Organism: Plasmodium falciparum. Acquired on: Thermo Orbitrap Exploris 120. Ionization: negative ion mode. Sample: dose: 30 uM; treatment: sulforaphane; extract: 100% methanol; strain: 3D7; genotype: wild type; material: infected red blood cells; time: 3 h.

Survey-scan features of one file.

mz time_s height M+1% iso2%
832.571 176 3.9e5 44 -
689.496 176 3.0e5 - -
600.324 176 2.4e5 - -
597.305 176 2.0e5 - -
82.057 176 1.8e5 - -
686.477 176 1.7e5 - -
824.584 176 1.4e5 - -
300.205 176 1.3e5 - -
825.553 176 1.1e5 - -
830.592 176 8.8e4 - -
849.551 176 6.9e4 - -
735.530 177 3.2e5 - -
233.155 177 1.4e5 - -
197.155 177 1.3e5 - -
753.528 177 1.1e5 - -
832.608 177 1.1e5 - -
1007.732 177 8.6e4 - -
295.183 178 2.5e5 - -
636.529 178 1.1e5 - -
129.092 178 8.8e4 - -
313.239 178 8.5e4 - -
736.531 179 1.8e5 - -
405.263 179 1.5e5 - -
130.087 179 8.1e4 - -
535.493 179 7.6e4 - -
599.320 180 5.7e5 - -
873.606 180 2.3e5 - -
851.613 180 1.7e5 - -
326.307 180 1.5e5 - -
758.572 180 1.5e5 - -
639.557 180 1.2e5 - -
689.536 180 1.2e5 - -
183.139 180 1.2e5 - -
257.176 180 9.8e4 - -
268.083 180 8.4e4 - -
205.160 181 7.3e5 16 -
807.559 181 5.2e5 39 -
730.542 181 2.1e5 - -
374.245 181 1.3e5 - -
657.474 181 1.1e5 - -
